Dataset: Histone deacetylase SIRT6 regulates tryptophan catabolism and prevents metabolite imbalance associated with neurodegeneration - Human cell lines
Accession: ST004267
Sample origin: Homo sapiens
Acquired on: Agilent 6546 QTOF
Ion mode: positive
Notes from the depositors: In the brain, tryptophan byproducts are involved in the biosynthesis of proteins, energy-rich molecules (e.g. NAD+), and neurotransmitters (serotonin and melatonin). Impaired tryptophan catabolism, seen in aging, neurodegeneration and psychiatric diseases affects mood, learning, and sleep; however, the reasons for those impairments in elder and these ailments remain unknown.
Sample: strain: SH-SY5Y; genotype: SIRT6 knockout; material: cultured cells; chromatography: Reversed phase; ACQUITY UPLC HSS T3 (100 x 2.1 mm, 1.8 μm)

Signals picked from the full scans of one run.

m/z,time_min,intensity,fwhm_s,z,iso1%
200.040,1.43,4.6e4,5,-,-
327.051,1.43,4.5e4,6,-,-
259.064,1.43,4.4e4,6,-,-
219.082,1.43,4.0e4,4,-,-
310.912,1.43,2.2e4,5,-,-
164.929,1.43,2.2e4,5,-,-
142.948,1.43,2.1e4,4,-,-
378.900,1.43,1.7e4,5,-,-
148.935,1.45,1.1e5,4,-,-
169.058,1.45,1.1e5,5,-,-
184.073,1.45,6.6e4,5,-,-
285.995,1.45,5.1e4,4,-,-
150.932,1.45,4.0e4,4,-,-
237.996,1.45,2.0e4,5,-,-
147.076,1.45,1.9e4,5,-,-
365.105,1.45,1.9e4,4,-,-
82.945,1.47,1.3e5,5,-,-
264.013,1.47,8.1e4,5,-,-
264.852,1.47,4.0e4,4,-,-
324.807,1.47,3.5e4,4,-,-
322.810,1.47,2.6e4,4,-,-
382.766,1.47,2.4e4,4,-,-
146.165,1.58,9.4e4,8,-,-
215.223,1.60,7.5e4,5,-,-
203.223,1.60,5.5e4,4,-,-
216.922,1.60,4.6e4,5,-,-
264.852,1.60,4.0e4,5,-,-
245.233,1.60,3.5e4,5,-,-
266.849,1.60,3.4e4,5,-,-
322.810,1.60,2.4e4,6,-,-
440.725,1.60,1.8e4,5,-,-
218.919,1.60,1.7e4,4,-,-
384.763,1.60,1.6e4,5,-,-
158.165,1.62,1.2e5,8,1,8
206.894,1.62,6.9e4,8,-,-
208.891,1.62,4.8e4,8,-,-
324.808,1.62,3.1e4,6,-,-
148.935,1.62,2.6e4,6,-,-
382.766,1.62,2.6e4,5,-,-
222.867,1.62,1.7e4,9,-,-
154.058,1.64,1.3e5,8,-,-
122.071,1.64,1.1e5,6,-,-
191.040,1.64,1.1e5,9,1,9
264.013,1.64,7.5e4,8,-,-
383.115,1.64,6.9e4,6,-,-
399.144,1.64,5.8e4,5,-,-
164.029,1.64,4.5e4,8,-,-
142.047,1.64,4.3e4,20,-,-
248.999,1.64,4.3e4,9,-,-
170.032,1.64,3.9e4,8,-,-
306.957,1.64,3.1e4,8,-,-
318.773,1.64,2.8e4,8,-,-
124.037,1.64,2.7e4,9,-,-
285.995,1.64,2.5e4,9,-,-
144.048,1.64,2.4e4,6,-,-
134.019,1.64,2.3e4,10,-,-
266.011,1.64,2.2e4,8,-,-
366.913,1.64,2.2e4,6,-,-
365.105,1.64,2.0e4,15,-,-
221.988,1.64,2.0e4,6,-,-
364.916,1.64,1.9e4,6,-,-
308.954,1.64,1.8e4,8,-,-
205.068,1.64,1.7e4,10,-,-
176.040,1.64,1.6e4,6,-,-
254.823,1.66,1.4e5,9,-,-
314.779,1.66,1.1e5,9,-,-
258.817,1.66,8.1e4,9,-,-
372.737,1.66,7.8e4,8,-,-
316.776,1.66,7.4e4,8,-,-
430.696,1.66,7.1e4,8,-,-
312.782,1.66,7.1e4,8,-,-
432.693,1.66,6.6e4,8,-,-
374.734,1.66,6.5e4,8,-,-
272.794,1.66,6.5e4,9,-,-
154.026,1.66,5.7e4,8,-,-
200.859,1.66,5.5e4,9,-,-
261.011,1.66,5.2e4,8,-,-
160.034,1.66,4.9e4,8,-,-
249.155,1.66,4.9e4,5,-,-
318.969,1.66,4.8e4,8,-,-
115.037,1.66,4.7e4,8,-,-
212.839,1.66,4.6e4,9,-,-
490.651,1.66,4.5e4,8,-,-
270.797,1.66,4.5e4,9,-,-
370.740,1.66,4.5e4,8,-,-
214.836,1.66,4.4e4,9,-,-
330.753,1.66,4.4e4,8,-,-
388.711,1.66,4.3e4,8,-,-
488.654,1.66,4.1e4,6,-,-
112.896,1.66,4.0e4,9,-,-
142.900,1.66,3.8e4,9,-,-
390.708,1.66,3.8e4,8,-,-
275.951,1.66,3.7e4,5,-,-
446.670,1.66,3.7e4,8,-,-
448.667,1.66,3.6e4,8,-,-
154.880,1.66,3.5e4,9,-,-
253.969,1.66,3.5e4,6,-,-
129.066,1.66,3.4e4,30,-,-
434.690,1.66,3.3e4,8,-,-
332.750,1.66,3.2e4,8,-,-
274.791,1.66,3.2e4,9,-,-
320.966,1.66,3.1e4,8,-,-
782.441,1.66,3.1e4,8,-,-
428.699,1.66,3.1e4,8,-,-
376.731,1.66,3.0e4,8,-,-
315.142,1.66,3.0e4,8,-,-
227.223,1.66,2.9e4,6,-,-
548.610,1.66,2.9e4,6,-,-
506.625,1.66,2.9e4,8,-,-
798.415,1.66,2.8e4,8,-,-
245.113,1.66,2.8e4,5,-,-
492.648,1.66,2.7e4,8,-,-
271.964,1.66,2.7e4,9,-,-
156.877,1.66,2.7e4,9,-,-
263.146,1.66,2.6e4,6,-,-
780.444,1.66,2.6e4,8,-,-
606.568,1.66,2.6e4,6,-,-
376.928,1.66,2.6e4,8,-,-
378.925,1.66,2.6e4,8,-,-
145.048,1.66,2.5e4,16,-,-
800.413,1.66,2.4e4,8,-,-
494.842,1.66,2.4e4,6,-,-
328.756,1.66,2.4e4,8,-,-
796.418,1.66,2.3e4,6,-,-
784.438,1.66,2.3e4,8,-,-
277.948,1.66,2.3e4,6,-,-
255.967,1.66,2.2e4,5,-,-
504.628,1.66,2.2e4,8,-,-
608.565,1.66,2.2e4,6,-,-
550.607,1.66,2.2e4,8,-,-
564.584,1.66,2.1e4,6,-,-
546.613,1.66,2.1e4,6,-,-
450.664,1.66,2.1e4,8,-,-
604.571,1.66,2.0e4,6,-,-
386.714,1.66,1.9e4,8,-,-
508.623,1.66,1.9e4,6,-,-
207.014,1.66,1.9e4,9,-,-
622.543,1.66,1.8e4,6,-,-
260.814,1.66,1.8e4,8,-,-
217.992,1.66,1.8e4,5,-,-
392.705,1.66,1.8e4,8,-,-
214.006,1.66,1.8e4,5,-,-
562.587,1.66,1.7e4,5,-,-
114.893,1.66,1.7e4,9,-,-
624.539,1.66,1.7e4,6,-,-
486.657,1.66,1.7e4,6,-,-
723.067,1.66,1.6e4,6,-,-
802.409,1.66,1.6e4,8,-,-
212.017,1.66,1.6e4,5,-,-
216.833,1.66,1.6e4,9,-,-
263.008,1.66,1.6e4,6,-,-
98.919,1.68,8.9e4,10,-,-
192.024,1.68,8.6e4,9,-,-
136.048,1.68,7.4e4,8,-,-
199.032,1.68,4.1e4,5,-,-
70.065,1.68,3.8e4,9,-,-
249.983,1.68,3.7e4,8,-,-
257.233,1.68,3.3e4,8,-,-
635.140,1.68,2.9e4,8,-,-
679.104,1.68,2.8e4,8,-,-
657.122,1.68,2.7e4,8,-,-
613.158,1.68,2.7e4,6,-,-
152.022,1.68,2.6e4,6,-,-
133.073,1.68,2.2e4,10,-,-
701.086,1.68,2.1e4,8,-,-
323.138,1.68,1.8e4,5,-,-
307.083,1.68,1.7e4,5,-,-
151.035,1.68,1.7e4,14,-,-
236.951,1.70,8.9e4,5,-,-
316.891,1.70,8.3e4,5,-,-
194.966,1.70,8.0e4,5,-,-
185.042,1.70,6.9e4,18,-,-
338.101,1.70,6.3e4,8,1,15
260.930,1.70,6.0e4,5,-,-
212.043,1.70,5.4e4,6,-,-
318.888,1.70,5.0e4,5,-,-
274.907,1.70,4.6e4,5,-,-
234.025,1.70,4.6e4,9,-,-
360.083,1.70,4.3e4,6,-,-
374.850,1.70,4.3e4,5,-,-
335.925,1.70,4.2e4,5,-,-
395.881,1.70,4.0e4,6,-,-
141.066,1.70,3.8e4,8,-,-
376.847,1.70,3.8e4,5,-,-
434.805,1.70,3.8e4,5,-,-
216.014,1.70,3.3e4,8,-,-
320.131,1.70,2.9e4,5,-,-
453.840,1.70,2.9e4,5,-,-
237.996,1.70,2.6e4,8,-,-
257.982,1.70,2.5e4,6,-,-
132.987,1.70,2.3e4,13,-,-
382.064,1.70,2.2e4,5,-,-
404.047,1.70,1.9e4,5,-,-
186.016,1.70,1.8e4,18,-,-
203.150,1.72,1.1e5,5,-,-
112.037,1.72,8.7e4,19,-,-
156.042,1.72,8.4e4,6,-,-
277.967,1.72,7.5e4,6,-,-
325.142,1.72,7.0e4,6,-,-
232.061,1.72,5.9e4,8,-,-
192.032,1.72,5.4e4,8,-,-
279.964,1.72,4.9e4,5,-,-
235.982,1.72,4.8e4,5,-,-
369.249,1.72,4.3e4,6,-,-
341.148,1.72,4.2e4,9,-,-
337.922,1.72,4.1e4,6,-,-
255.985,1.72,3.9e4,5,-,-
150.112,1.72,3.6e4,6,-,-
148.096,1.72,3.1e4,13,-,-
301.110,1.72,3.0e4,5,-,-
227.064,1.72,2.1e4,8,-,-
248.951,1.72,1.8e4,5,-,-
327.158,1.74,1.4e5,6,1,17
190.992,1.74,7.8e4,8,-,-
210.079,1.74,6.9e4,6,-,-
189.087,1.74,6.3e4,8,-,-
248.035,1.74,5.7e4,6,-,-
148.133,1.74,5.3e4,5,-,-
549.909,1.74,4.8e4,5,-,-
211.069,1.74,4.4e4,8,-,-
547.912,1.74,4.3e4,5,-,-
607.867,1.74,3.6e4,4,-,-
505.927,1.74,3.5e4,5,-,-
320.091,1.74,2.2e4,5,-,-
424.101,1.74,2.1e4,8,-,-
231.098,1.74,2.0e4,13,-,-
235.165,1.74,1.7e4,8,-,-
227.042,1.74,1.6e4,6,-,-
342.072,1.74,1.6e4,5,-,-
489.953,1.76,1.2e5,5,-,-
390.010,1.76,1.2e5,6,-,-
185.032,1.76,1.1e5,19,-,-
491.950,1.76,7.7e4,5,-,-
783.042,1.76,7.6e4,5,-,-
697.093,1.76,5.9e4,5,-,-
447.968,1.76,5.5e4,5,-,-
903.012,1.76,5.3e4,10,1,31
675.111,1.76,4.8e4,5,-,-
924.994,1.76,4.5e4,10,1,28
219.097,1.76,4.3e4,8,-,-
513.138,1.76,3.8e4,5,-,-
255.058,1.76,3.1e4,6,-,-
119.097,1.76,3.0e4,11,-,-
449.966,1.76,2.7e4,5,-,-
507.924,1.76,2.6e4,5,-,-
535.120,1.76,2.2e4,5,-,-
350.155,1.76,1.9e4,5,-,-
169.010,1.76,1.7e4,13,-,-
241.079,1.78,4.0e4,8,-,-
251.069,1.78,3.5e4,6,-,-
179.048,1.78,2.8e4,6,-,-
328.074,1.78,2.2e4,5,-,-
133.060,1.78,1.9e4,11,-,-
543.074,1.78,1.9e4,5,-,-
565.056,1.78,1.7e4,5,-,-
491.156,1.78,1.6e4,5,-,-
527.102,1.81,1.3e5,5,-,-
373.085,1.81,1.3e5,8,-,-
588.045,1.81,1.2e5,6,1,22
549.084,1.81,1.1e5,5,-,-
895.128,1.81,7.2e4,5,-,-
229.154,1.81,7.1e4,5,-,-
610.027,1.81,6.3e4,6,1,20
235.993,1.81,5.3e4,5,-,-
917.109,1.81,4.8e4,5,-,-
277.977,1.81,4.5e4,6,-,-
119.083,1.81,4.3e4,11,-,-
803.056,1.81,1.8e4,6,-,-
252.972,1.83,1.3e5,5,-,-
310.112,1.83,1.1e5,5,-,-
859.049,1.83,1.0e5,9,1,29
316.938,1.83,8.7e4,5,-,-
134.045,1.83,8.7e4,10,-,-
129.018,1.83,8.0e4,5,-,-
765.974,1.83,7.9e4,6,-,-
881.031,1.83,7.6e4,10,1,27
743.992,1.83,7.0e4,6,-,-
158.044,1.83,6.5e4,5,-,-
376.058,1.83,5.9e4,5,-,-
241.154,1.83,5.9e4,5,-,-
262.128,1.83,5.8e4,5,-,-
787.956,1.83,5.4e4,6,-,-
274.954,1.83,5.1e4,5,-,-
133.032,1.83,4.6e4,5,-,-
175.023,1.83,4.5e4,5,-,-
837.066,1.83,4.2e4,10,1,26
809.938,1.83,3.6e4,5,-,-
104.053,1.83,3.3e4,5,-,-
979.990,1.83,3.2e4,10,-,-
116.078,1.83,3.1e4,8,-,-
727.013,1.83,2.6e4,5,-,-
748.995,1.83,2.1e4,5,-,-
230.095,1.85,9.0e4,8,-,-
153.100,1.85,8.1e4,6,-,-
132.065,1.85,7.0e4,14,-,-
175.107,1.85,6.9e4,11,-,-
172.040,1.85,3.9e4,5,-,-
134.117,1.85,3.7e4,5,-,-
220.071,1.85,3.1e4,6,-,-
382.996,1.87,1.4e5,4,-,-
211.987,1.87,1.2e5,5,-,-
724.972,1.87,1.1e5,5,1,21
247.128,1.87,1.1e5,9,-,-
289.931,1.87,8.5e4,5,-,-
189.987,1.87,7.2e4,5,-,-
410.004,1.87,5.8e4,6,-,-
746.954,1.87,5.8e4,8,-,-
291.927,1.87,5.7e4,5,-,-
875.996,1.87,5.5e4,4,-,-
247.946,1.87,5.4e4,5,-,-
854.013,1.87,4.6e4,5,-,-
440.955,1.87,4.5e4,4,-,-
897.978,1.87,3.4e4,5,-,-
252.077,1.87,3.2e4,6,-,-
347.889,1.87,2.9e4,5,-,-
171.026,1.87,2.7e4,5,-,-
349.886,1.87,2.7e4,5,-,-
225.964,1.87,2.6e4,5,-,-
305.904,1.87,2.4e4,5,-,-
249.943,1.87,2.0e4,5,-,-
779.082,1.87,1.9e4,5,-,-
804.912,1.87,1.8e4,11,-,-
307.901,1.87,1.8e4,8,-,-
718.964,1.87,1.7e4,5,-,-
740.946,1.87,1.7e4,5,-,-
681.008,1.89,1.3e5,6,1,22
495.082,1.89,1.1e5,4,-,-
517.064,1.89,9.3e4,5,-,-
601.042,1.89,8.2e4,5,-,-
623.024,1.89,8.1e4,5,-,-
84.044,1.89,7.6e4,6,-,-
539.046,1.89,7.6e4,5,-,-
286.027,1.89,7.5e4,5,-,-
192.961,1.89,7.2e4,6,-,-
242.063,1.89,4.8e4,5,-,-
645.006,1.89,4.6e4,5,-,-
403.996,1.89,4.5e4,6,-,-
561.028,1.89,4.0e4,5,-,-
194.048,1.89,3.2e4,10,-,-
90.055,1.89,3.1e4,9,-,-
332.095,1.89,3.0e4,8,-,-
216.029,1.89,2.5e4,9,-,-
487.973,1.89,2.2e4,6,-,-
150.977,1.89,2.1e4,6,-,-
101.060,1.89,2.1e4,6,-,-
250.920,1.89,2.0e4,13,-,-
131.061,1.89,2.0e4,6,-,-
193.058,1.89,1.8e4,5,-,-
960.962,1.89,1.7e4,8,-,-
76.039,1.89,1.6e4,6,-,-
873.035,1.91,9.9e4,5,1,26
895.016,1.91,8.6e4,5,1,29
793.068,1.91,6.8e4,5,-,-
382.014,1.91,6.5e4,5,-,-
184.058,1.91,6.4e4,6,-,-
957.012,1.91,6.2e4,6,1,30
978.994,1.91,6.0e4,8,-,-
493.982,1.91,5.7e4,8,-,-
851.052,1.91,5.7e4,5,-,-
916.999,1.91,5.5e4,6,1,31
771.086,1.91,5.5e4,5,-,-
439.155,1.91,3.6e4,5,-,-
935.030,1.91,3.5e4,6,-,-
938.980,1.91,3.4e4,8,1,30
362.985,1.91,2.7e4,11,-,-
465.992,1.91,2.4e4,6,-,-
630.069,1.93,1.2e5,8,1,24
182.081,1.93,9.8e4,5,-,-
608.088,1.93,9.0e4,6,-,-
173.092,1.93,6.2e4,6,-,-
162.076,1.93,4.6e4,8,-,-
126.066,1.93,1.7e4,9,-,-
349.061,1.95,1.2e5,5,1,14
652.052,1.95,9.1e4,11,1,22
228.026,1.95,8.6e4,5,-,-
343.053,1.95,8.5e4,5,-,-
228.097,1.95,7.3e4,5,-,-
255.097,1.95,4.7e4,6,-,-
371.043,1.95,4.1e4,5,-,-
856.056,1.95,3.8e4,5,-,-
146.092,1.95,3.7e4,5,-,-
878.039,1.95,3.0e4,5,-,-
234.035,1.95,2.3e4,5,-,-
900.020,1.95,2.0e4,9,-,-
134.081,1.95,1.6e4,14,-,-
86.096,1.97,5.3e4,5,-,-
545.957,1.97,4.9e4,16,1,15
674.033,1.97,4.6e4,13,1,23
249.053,1.97,4.1e4,5,-,-
267.108,1.97,4.0e4,6,-,-
271.036,1.97,2.3e4,5,-,-
731.992,1.97,1.9e4,11,-,-
589.921,1.99,7.2e4,11,-,-
611.903,1.99,5.7e4,11,-,-
219.134,1.99,4.0e4,5,-,-
766.063,2.01,1.3e5,5,1,26
242.642,2.01,8.3e4,8,2,28
229.118,2.01,8.1e4,6,-,-
567.939,2.01,7.8e4,13,1,14
788.045,2.01,7.8e4,5,1,30
